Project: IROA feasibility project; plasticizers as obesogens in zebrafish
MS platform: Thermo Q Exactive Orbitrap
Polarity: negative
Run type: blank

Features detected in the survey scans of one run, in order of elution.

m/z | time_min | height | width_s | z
118.951 | 0.64 | 1.8e4 | 1 | -
370.875 | 0.64 | 1.8e4 | 1 | -
168.973 | 0.64 | 1.8e4 | 1 | -
372.892 | 0.64 | 1.1e4 | 2 | -
195.986 | 0.64 | 1.0e4 | 2 | -
333.940 | 0.64 | 1.0e4 | 2 | -
289.951 | 0.64 | 9.3e3 | 2 | -
574.843 | 0.64 | 8.5e3 | 1 | -
586.879 | 0.65 | 6.7e4 | 2 | -
516.878 | 0.65 | 6.5e4 | 2 | -
656.883 | 0.65 | 5.7e4 | 2 | -
446.875 | 0.65 | 5.2e4 | 2 | -
442.897 | 0.65 | 4.6e4 | 2 | -
358.947 | 0.65 | 4.1e4 | 3 | -
380.929 | 0.65 | 4.0e4 | 3 | -
724.872 | 0.65 | 3.5e4 | 2 | -
140.980 | 0.65 | 3.5e4 | 3 | -
514.860 | 0.65 | 3.3e4 | 1 | -
552.869 | 0.65 | 3.3e4 | 2 | -
394.890 | 0.65 | 3.2e4 | 3 | -
280.906 | 0.65 | 2.8e4 | 3 | -
398.893 | 0.65 | 2.8e4 | 1 | -
392.879 | 0.65 | 2.7e4 | 2 | -
652.852 | 0.65 | 2.6e4 | 1 | -
167.991 | 0.65 | 2.5e4 | 2 | -
466.880 | 0.65 | 2.4e4 | 2 | -
464.865 | 0.65 | 2.4e4 | 1 | -
250.941 | 0.65 | 2.4e4 | 3 | -
534.868 | 0.65 | 2.4e4 | 1 | -
362.920 | 0.65 | 2.3e4 | 2 | -
116.934 | 0.65 | 2.0e4 | 1 | -
694.878 | 0.65 | 2.0e4 | 2 | -
201.262 | 0.65 | 1.7e4 | 2 | -
370.901 | 0.65 | 1.0e4 | 2 | -
460.864 | 0.65 | 9.7e3 | 2 | -
294.953 | 0.65 | 9.2e3 | 2 | -
93.991 | 0.65 | 8.8e3 | 3 | -
267.969 | 0.65 | 8.6e3 | 2 | -
91.093 | 0.65 | 8.4e3 | 1 | -
332.921 | 0.65 | 7.9e4 | 2 | -
264.934 | 0.65 | 7.5e4 | 2 | -
172.970 | 0.65 | 7.2e4 | 4 | -
304.903 | 0.65 | 7.1e4 | 2 | -
88.902 | 0.65 | 5.8e4 | 1 | -
184.970 | 0.65 | 5.8e4 | 3 | -
100.985 | 0.65 | 5.7e4 | 3 | -
374.909 | 0.65 | 5.4e4 | 2 | -
254.927 | 0.65 | 5.1e4 | 3 | -
580.866 | 0.65 | 4.9e4 | 2 | -
444.890 | 0.65 | 4.6e4 | 2 | -
292.951 | 0.65 | 4.5e4 | 2 | -
584.870 | 0.65 | 4.5e4 | 1 | -
654.866 | 0.65 | 3.9e4 | 2 | -
510.881 | 0.65 | 3.2e4 | 1 | -
512.878 | 0.65 | 3.2e4 | 2 | -
604.874 | 0.65 | 3.2e4 | 2 | -
664.850 | 0.65 | 3.2e4 | 2 | -
578.868 | 0.65 | 3.1e4 | 1 | -
129.976 | 0.65 | 2.4e4 | 3 | -
582.882 | 0.65 | 2.2e4 | 1 | -
137.981 | 0.65 | 2.1e4 | 4 | -
602.847 | 0.65 | 2.0e4 | 1 | -
311.960 | 0.65 | 1.6e4 | 1 | -
390.900 | 0.65 | 1.6e4 | 2 | -
458.889 | 0.65 | 9.0e3 | 2 | -
236.916 | 0.66 | 7.0e4 | 3 | -
376.902 | 0.66 | 6.9e4 | 3 | -
378.888 | 0.66 | 5.9e4 | 2 | -
400.909 | 0.66 | 5.6e4 | 2 | -
126.944 | 0.66 | 5.5e4 | 3 | -
244.928 | 0.66 | 5.2e4 | 2 | -
356.907 | 0.66 | 5.0e4 | 2 | -
558.879 | 0.66 | 4.5e4 | 2 | -
148.944 | 0.66 | 4.2e4 | 4 | -
490.864 | 0.66 | 4.0e4 | 2 | -
328.917 | 0.66 | 3.6e4 | 2 | -
232.944 | 0.66 | 3.5e4 | 3 | -
326.904 | 0.66 | 2.9e4 | 2 | -
649.880 | 0.66 | 2.8e4 | 1 | 1
350.897 | 0.66 | 2.4e4 | 2 | -
348.894 | 0.66 | 2.3e4 | 2 | -
760.857 | 0.66 | 2.2e4 | 2 | -
74.961 | 0.66 | 9.3e3 | 6 | -
300.902 | 0.66 | 8.6e3 | 2 | -
330.905 | 0.66 | 6.1e4 | 2 | -
514.896 | 0.66 | 4.5e4 | 2 | -
336.941 | 0.66 | 3.1e4 | 2 | -
230.975 | 0.66 | 3.0e4 | 4 | -
238.912 | 0.66 | 2.9e4 | 3 | -
374.887 | 0.66 | 2.2e4 | 2 | -
394.863 | 0.66 | 1.0e4 | 2 | -
440.894 | 0.66 | 6.0e4 | 2 | -
211.981 | 0.66 | 5.3e4 | 4 | -
462.878 | 0.66 | 3.8e4 | 2 | -
352.906 | 0.66 | 2.6e4 | 2 | -
78.958 | 0.66 | 1.6e4 | 1 | -
113.981 | 0.66 | 9.2e3 | 2 | -
109.986 | 0.66 | 9.1e3 | 3 | -
144.975 | 0.67 | 3.7e4 | 4 | -
212.965 | 0.67 | 1.9e4 | 4 | -
254.916 | 0.67 | 1.9e4 | 2 | -
254.885 | 0.67 | 1.4e4 | 5 | -
172.949 | 0.67 | 1.6e4 | 2 | -
186.929 | 0.67 | 4.1e4 | 2 | -
530.878 | 0.67 | 3.2e4 | 6 | -
171.002 | 0.67 | 1.5e4 | 1 | -
229.991 | 0.67 | 1.4e4 | 4 | -
230.918 | 0.67 | 8.4e3 | 3 | -
208.937 | 0.68 | 7.9e4 | 3 | -
164.947 | 0.68 | 5.4e4 | 3 | -
118.942 | 0.68 | 3.0e4 | 3 | -
328.907 | 0.68 | 2.2e4 | 1 | -
198.894 | 0.68 | 2.2e4 | 2 | -
330.923 | 0.68 | 2.1e4 | 2 | -
284.918 | 0.68 | 4.4e4 | 30 | -
231.956 | 0.69 | 4.7e4 | 3 | -
98.955 | 0.69 | 2.1e4 | 3 | -
172.958 | 0.69 | 4.4e4 | 2 | -
248.919 | 0.69 | 1.9e4 | 3 | -
148.954 | 0.69 | 6.3e4 | 3 | -
240.910 | 0.69 | 5.2e4 | 97 | -
226.918 | 0.69 | 1.5e4 | 1 | -
230.955 | 0.70 | 2.4e4 | 2 | -
136.932 | 0.70 | 2.1e4 | 3 | -
138.031 | 0.70 | 1.9e4 | 3 | -
218.963 | 0.70 | 1.9e4 | 2 | -
288.950 | 0.70 | 1.9e4 | 1 | -
230.899 | 0.70 | 1.5e4 | 3 | -
266.945 | 0.70 | 1.3e4 | 2 | -
86.024 | 0.70 | 1.3e4 | 3 | -
112.015 | 0.70 | 1.2e4 | 6 | -
141.985 | 0.70 | 1.2e4 | 2 | -
146.966 | 0.70 | 1.1e4 | 2 | -
154.946 | 0.70 | 9.9e3 | 3 | -
222.936 | 0.70 | 4.1e4 | 3 | -
94.980 | 0.70 | 2.3e4 | 3 | -
101.007 | 0.70 | 2.2e4 | 5 | -
122.975 | 0.70 | 1.4e4 | 2 | -
130.957 | 0.70 | 1.4e4 | 1 | -
181.982 | 0.70 | 1.2e4 | 1 | -
221.941 | 0.70 | 4.3e4 | 4 | -
99.019 | 0.70 | 2.1e4 | 3 | -
210.931 | 0.70 | 1.7e4 | 1 | -
162.988 | 0.70 | 1.2e4 | 2 | -
100.988 | 0.71 | 5.0e4 | 3 | -
168.836 | 0.71 | 1.3e4 | 3 | -
166.924 | 0.71 | 4.3e4 | 4 | -
170.833 | 0.71 | 2.1e4 | 3 | -
178.884 | 0.71 | 2.0e4 | 2 | -
119.947 | 0.71 | 1.8e4 | 2 | -
172.831 | 0.71 | 1.6e4 | 1 | -
92.928 | 0.71 | 1.5e4 | 2 | -
138.929 | 0.71 | 1.4e4 | 1 | -
115.015 | 0.72 | 2.2e4 | 5 | -
88.902 | 0.72 | 3.8e4 | 3 | -
210.972 | 0.72 | 2.2e4 | 1 | -
82.971 | 0.72 | 2.0e4 | 2 | -
238.878 | 0.72 | 2.0e4 | 1 | -
171.020 | 0.72 | 1.3e4 | 2 | -
78.958 | 0.72 | 2.4e4 | 3 | -
252.907 | 0.72 | 1.3e4 | 3 | -
278.980 | 0.73 | 7.2e4 | 5 | -
84.008 | 0.73 | 5.9e4 | 6 | -
112.989 | 0.73 | 2.1e4 | 2 | -
160.918 | 0.73 | 1.8e4 | 5 | -
138.987 | 0.73 | 1.5e4 | 2 | -
171.910 | 0.73 | 1.3e4 | 4 | -
160.842 | 0.73 | 3.3e4 | 4 | -
162.839 | 0.73 | 1.9e4 | 3 | -
324.985 | 0.73 | 1.5e4 | 4 | -
219.893 | 0.73 | 1.8e4 | 5 | -
137.006 | 0.73 | 1.3e4 | 2 | -
234.008 | 0.74 | 6.3e4 | 2 | -
174.986 | 0.74 | 5.3e4 | 3 | -
173.990 | 0.74 | 2.6e4 | 3 | -
258.971 | 0.74 | 1.8e4 | 3 | -
229.980 | 0.74 | 1.7e4 | 2 | -
196.986 | 0.74 | 1.7e4 | 1 | -
243.990 | 0.74 | 1.5e4 | 2 | -
102.005 | 0.74 | 1.4e4 | 2 | -
109.008 | 0.74 | 1.2e4 | 1 | -
214.014 | 0.74 | 8.1e4 | 2 | -
235.005 | 0.74 | 6.4e4 | 2 | -
245.012 | 0.74 | 6.1e4 | 2 | -
230.975 | 0.74 | 5.8e4 | 2 | -
151.022 | 0.74 | 5.6e4 | 2 | -
217.997 | 0.74 | 4.4e4 | 3 | -
160.990 | 0.74 | 4.1e4 | 3 | -
291.013 | 0.74 | 3.9e4 | 2 | -
204.017 | 0.74 | 3.4e4 | 2 | -
274.982 | 0.74 | 3.2e4 | 2 | -
148.990 | 0.74 | 3.1e4 | 4 | -
197.985 | 0.74 | 3.1e4 | 2 | -
188.984 | 0.74 | 2.9e4 | 4 | -
289.019 | 0.74 | 2.8e4 | 1 | -
150.026 | 0.74 | 2.8e4 | 2 | -
186.970 | 0.74 | 2.8e4 | 2 | -
218.031 | 0.74 | 2.7e4 | 2 | -
258.021 | 0.74 | 2.6e4 | 2 | -
273.986 | 0.74 | 2.5e4 | 2 | -
